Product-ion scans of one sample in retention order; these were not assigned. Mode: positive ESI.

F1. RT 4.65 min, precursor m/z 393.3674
strong (>30%): 149.0225 150.0265 151.0283
medium (5-30%): 71.0863 109.1003 167.0311 168.0363 169.0365 280.1606 281.1619 393.3675
weak (<5%): 113.1367

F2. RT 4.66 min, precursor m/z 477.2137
strong (>30%): 335.1755 361.0951 417.1569
medium (5-30%): 215.1420 223.0509 271.2039 279.1142 305.0322 477.2162

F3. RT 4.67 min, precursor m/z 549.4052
strong (>30%): 549.4080
medium (5-30%): 489.2400
weak (<5%): 109.1032 119.0836 133.0981 135.1174 147.1146 183.1111 204.9740 223.1699 225.1641 252.2010 265.1998 275.1752 283.2045 317.0956 317.1123 345.2632 377.1397 403.2964 429.3060 469.3362

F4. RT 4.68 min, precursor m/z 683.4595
strong (>30%): 623.3127 683.4576
medium (5-30%): 510.1863 511.1883 567.2519 622.3109
weak (<5%): 566.2473 621.3118

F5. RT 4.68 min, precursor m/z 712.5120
strong (>30%): 712.5118
medium (5-30%): 88.1136 644.2955 694.3605 695.4247
weak (<5%): 89.1155 90.0931 184.0673 621.3128 627.4316 639.3470 643.2733 644.2609 677.4874 694.3949 695.4739

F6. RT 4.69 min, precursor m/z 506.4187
strong (>30%): 88.1131 506.4153
medium (5-30%): 321.0210 377.0959 433.1541 433.2464 489.2198 489.3134 489.4246
weak (<5%): 171.1289 217.0839 239.2413 321.1309 377.0802 377.1744 377.2040 386.3179 470.3791 471.2197 488.2602 488.3490 489.1775

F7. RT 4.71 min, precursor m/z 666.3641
strong (>30%): 621.3063 666.3633
medium (5-30%): 509.1804 565.2440

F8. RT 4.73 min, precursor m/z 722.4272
strong (>30%): 621.3060 722.4192
medium (5-30%): 102.1282 509.1823 565.2427

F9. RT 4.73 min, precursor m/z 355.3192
strong (>30%): 337.3059 338.3420
medium (5-30%): 97.1075 109.1052 123.1145 267.2692 321.3127 355.3180
weak (<5%): 71.0867 85.1069 95.0861 295.0666

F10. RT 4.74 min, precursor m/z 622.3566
strong (>30%): 454.1242 509.1829 510.1858 566.2480
medium (5-30%): 215.1419 223.0510 224.0548 271.2047 272.2079 279.1135 280.1172 335.1758 336.1796 397.0580 398.0615 433.1519 434.1559 453.1201 565.2450 620.3292
weak (<5%): 216.1452

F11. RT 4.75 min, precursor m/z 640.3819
strong (>30%): 623.3124
medium (5-30%): 336.1794 455.1263 510.1859 511.1880 566.2475 567.2507 622.3102
weak (<5%): 337.1819 454.1230

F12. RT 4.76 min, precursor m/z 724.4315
strong (>30%): 623.3140 724.4247
medium (5-30%): 102.1286 621.3098 622.3121 683.2280
weak (<5%): 103.1314 104.0705 184.0734 511.1963 567.2564

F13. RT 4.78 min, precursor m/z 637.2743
strong (>30%): 565.2463 621.3075
medium (5-30%): 335.1770 453.1200 509.1824 581.2329
weak (<5%): 622.3049

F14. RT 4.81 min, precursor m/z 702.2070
strong (>30%): 355.0691 371.1002 429.0876 445.1169 702.2110
medium (5-30%): 223.0634 266.9982 281.0511 297.0814 341.0163 643.2897 644.2932 667.1748
weak (<5%): 207.0323 315.0915 519.1381 685.1830

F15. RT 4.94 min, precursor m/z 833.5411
strong (>30%): 816.5140 833.5460
medium (5-30%): 219.1745 542.2833 598.3444 760.4514
weak (<5%): 324.1216 380.1794 413.2642 414.2673 415.2759 441.2979 442.3007 704.3883

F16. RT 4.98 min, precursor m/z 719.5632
strong (>30%): 719.5577
medium (5-30%): 184.0723 301.1417 441.2911 465.3435 701.5643
weak (<5%): 437.3165 617.1769 642.4901 701.5316

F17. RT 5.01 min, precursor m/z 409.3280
strong (>30%): 149.0228 150.0264 392.2859 409.3303
medium (5-30%): 71.0869 167.0346 168.0361 262.1494 279.1582 280.1630 391.2719
weak (<5%): 113.1318 191.1029 307.2272

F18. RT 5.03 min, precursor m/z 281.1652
strong (>30%): 149.0223 150.0261 151.0277 281.1643
medium (5-30%): 206.0882 207.0907
weak (<5%): 121.0281 205.0855

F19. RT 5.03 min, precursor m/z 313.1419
strong (>30%): 91.0549 149.0226 313.1444
medium (5-30%): 205.0833 239.0768 253.2296 296.1932
weak (<5%): 296.2162

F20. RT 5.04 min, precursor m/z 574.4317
strong (>30%): 149.0219 205.0845 279.1574
medium (5-30%): 556.4322 557.4533
weak (<5%): 278.2754 296.1826

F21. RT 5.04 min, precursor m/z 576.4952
strong (>30%): 541.4531 559.4728 576.4919
medium (5-30%): 279.2307 280.1640 281.1581 375.3303 523.4447 558.4896
weak (<5%): 263.2358 279.1620 513.4697

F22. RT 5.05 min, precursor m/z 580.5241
strong (>30%): 301.1412 302.1436 527.4774 545.4920 580.5285
medium (5-30%): 263.2284 413.3064 509.4597 527.5019 563.4912 563.5178
weak (<5%): 433.4001 563.3534

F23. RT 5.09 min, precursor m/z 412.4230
strong (>30%): 59.0628 395.3911 412.4241
medium (5-30%): 395.3612
weak (<5%): 100.1133

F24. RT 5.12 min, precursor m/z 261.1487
strong (>30%): 98.9751 141.0053 160.0031 160.0385 201.0475
medium (5-30%): 59.0590 99.9747 99.9790 140.0040 159.0341 177.0027 183.1092 200.0262 220.0659
weak (<5%): 244.1491

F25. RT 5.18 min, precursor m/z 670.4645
strong (>30%): 519.3654 653.4478 670.4697
medium (5-30%): 119.0848 239.2392 385.2939 501.3488 635.5101
weak (<5%): 533.4923

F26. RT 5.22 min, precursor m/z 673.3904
strong (>30%): 184.0684 638.1536 673.4001
medium (5-30%): 163.1131

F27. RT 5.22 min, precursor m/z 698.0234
strong (>30%): 514.4572 638.4490 639.4525
medium (5-30%): 515.4610 698.0253

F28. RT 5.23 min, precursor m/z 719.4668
strong (>30%): 184.0709 219.1725 616.4033 617.1785 702.4426
medium (5-30%): 228.0363 441.3022 496.2738 616.3463 616.4394 675.5397 702.4819
weak (<5%): 329.1461 682.4778

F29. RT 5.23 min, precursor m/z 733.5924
strong (>30%): 675.5397
medium (5-30%): 184.0725 733.5889

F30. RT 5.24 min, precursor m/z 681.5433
strong (>30%): 622.4731 681.5515
medium (5-30%): 498.4875 621.3105
weak (<5%): 492.4699 509.1824 565.2503

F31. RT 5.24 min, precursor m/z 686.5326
strong (>30%): 149.0240 279.1589 391.2836 675.5386 686.5236
medium (5-30%): 167.0334 184.0720 205.0856 261.1489 514.4573 638.4434
weak (<5%): 638.4723

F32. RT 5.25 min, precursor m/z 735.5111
strong (>30%): 617.1758 677.5465
medium (5-30%): 184.0720 185.0753 552.4766 616.1678 675.2370 676.4555 676.4803 676.5449 697.5254 705.5067
weak (<5%): 186.0756 514.4608

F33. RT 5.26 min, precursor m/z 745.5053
strong (>30%): 713.4849 745.5159
medium (5-30%): 219.1748

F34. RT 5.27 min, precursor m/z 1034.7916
strong (>30%): 644.2932 697.5231
medium (5-30%): 413.2709 414.2719 514.4675 638.4262 638.4550 643.2769 643.2973 698.5257
weak (<5%): 643.3113

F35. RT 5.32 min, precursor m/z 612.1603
strong (>30%): 223.0620 281.0499 297.0818 355.0681 612.1572
medium (5-30%): 207.0348 266.9961 299.0598 371.0938 373.0751 595.1323
weak (<5%): 595.1672

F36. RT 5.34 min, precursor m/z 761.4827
strong (>30%): 703.5589
medium (5-30%): 184.0717 185.0748 219.1733 702.5504 723.5348 731.5148
weak (<5%): 540.4763 664.4498

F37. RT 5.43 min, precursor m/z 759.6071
strong (>30%): 701.5567
medium (5-30%): 184.0729

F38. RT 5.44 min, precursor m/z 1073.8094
strong (>30%): 723.5375 1073.8090
medium (5-30%): 664.4777 724.5278
weak (<5%): 540.4803 664.4511

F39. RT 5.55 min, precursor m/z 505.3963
strong (>30%): 59.0634 505.3888
weak (<5%): 445.3712

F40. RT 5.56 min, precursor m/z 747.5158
strong (>30%): 689.5550
medium (5-30%): 184.0725 747.5110

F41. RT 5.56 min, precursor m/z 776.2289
strong (>30%): 776.2283
medium (5-30%): 184.0725 281.0494 341.0186 355.0686 371.0980 429.0873 445.1161 503.1021 519.1344 741.1918
weak (<5%): 223.0620 266.9990 297.0812 389.1069 415.0352

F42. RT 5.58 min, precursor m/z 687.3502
strong (>30%): 149.0227 280.1619 391.2863 392.2855
medium (5-30%): 150.0232 167.0351 184.0696 205.0860 261.1543 279.1560 279.1771 432.0783 627.2987
weak (<5%): 206.0995

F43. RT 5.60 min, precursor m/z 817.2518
strong (>30%): 817.2534
medium (5-30%): 59.0624 219.1688 444.2054 564.3303 749.5352 758.4160 758.5760 759.5599 759.5938 800.4775
weak (<5%): 59.0701 179.1067 184.0719 184.0859 219.1937 711.5139 713.5370

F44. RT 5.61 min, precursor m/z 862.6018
strong (>30%): 804.5475
medium (5-30%): 184.0728 862.5991

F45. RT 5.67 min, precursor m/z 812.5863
strong (>30%): 754.5333 812.5912
medium (5-30%): 184.0721

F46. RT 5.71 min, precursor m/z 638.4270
strong (>30%): 621.3026
medium (5-30%): 509.1825 565.2448 638.4280
weak (<5%): 453.1222

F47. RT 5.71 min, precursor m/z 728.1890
strong (>30%): 184.0732
medium (5-30%): 185.0774

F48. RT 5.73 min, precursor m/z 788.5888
strong (>30%): 730.5334
medium (5-30%): 184.0735 788.5874

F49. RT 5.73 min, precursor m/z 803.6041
strong (>30%): 219.1740 220.1774 786.5269
medium (5-30%): 184.0729 221.1807 413.2659 620.4669 744.4586
weak (<5%): 730.4670

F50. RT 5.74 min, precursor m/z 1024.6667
strong (>30%): 520.5027 1006.6524 1024.6688
medium (5-30%): 538.5154 844.6092
weak (<5%): 264.2656 502.4938 682.5635 862.6121

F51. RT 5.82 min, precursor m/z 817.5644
strong (>30%): 219.1731 730.5356 744.4531 759.5597
medium (5-30%): 179.1060 184.0721 235.1677 632.3284 688.3929 758.5536 800.5184

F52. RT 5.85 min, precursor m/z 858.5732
strong (>30%): 858.5733
medium (5-30%): 184.0715 544.3344 757.5549 800.5651 800.5958
weak (<5%): 59.0638 178.1194 667.5073 756.5424 756.5641 758.5771 766.5513 766.5664 766.6024 776.4820 776.5567 778.5358 798.5168 830.5753

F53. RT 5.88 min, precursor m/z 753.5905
strong (>30%): 753.5825
medium (5-30%): 184.0725 703.5742 725.5552 726.5541
weak (<5%): 666.4645 667.4824 694.4625 704.5635 704.5950 727.5747 743.4486 744.4597

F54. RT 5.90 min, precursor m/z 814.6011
strong (>30%): 756.5505
medium (5-30%): 184.0730 814.5989

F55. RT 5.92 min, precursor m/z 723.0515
strong (>30%): 723.0433
medium (5-30%): 693.5078
weak (<5%): 184.0701 280.2599 280.2751 462.8007 502.4996 503.5014 520.5048 521.5172 639.4235 682.4515 683.4562 693.0163 693.5392 720.7443

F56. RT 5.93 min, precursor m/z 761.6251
strong (>30%): 703.5701
medium (5-30%): 184.0727

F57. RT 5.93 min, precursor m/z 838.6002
strong (>30%): 780.5487
medium (5-30%): 184.0731 838.6015

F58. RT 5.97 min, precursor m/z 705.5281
strong (>30%): 184.0733 185.0762
medium (5-30%): 186.0777 687.5651 703.3271

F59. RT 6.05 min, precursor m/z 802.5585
strong (>30%): 744.5514
medium (5-30%): 184.0731 502.3268 619.4667 743.4594
weak (<5%): 219.1744

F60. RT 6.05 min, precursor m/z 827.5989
strong (>30%): 769.5554 827.5968
medium (5-30%): 184.0730
weak (<5%): 219.1741 627.5420 744.5483 768.4708 768.5424 782.5659

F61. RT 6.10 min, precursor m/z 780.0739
strong (>30%): 184.0737
medium (5-30%): 574.4936 595.4689 596.4712 720.4624 721.4695

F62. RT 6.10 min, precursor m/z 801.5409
strong (>30%): 184.0735 219.1751
medium (5-30%): 502.3281 784.5284
weak (<5%): 798.5511

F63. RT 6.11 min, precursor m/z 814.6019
strong (>30%): 756.5521 814.5907
medium (5-30%): 184.0729

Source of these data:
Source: Homo sapiens
Material: serum
Clinical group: fatty liver disease (NAFLD)
Treatment: subcutaneous leptin
Time: baseline
Method: positive mode QTOF
Title: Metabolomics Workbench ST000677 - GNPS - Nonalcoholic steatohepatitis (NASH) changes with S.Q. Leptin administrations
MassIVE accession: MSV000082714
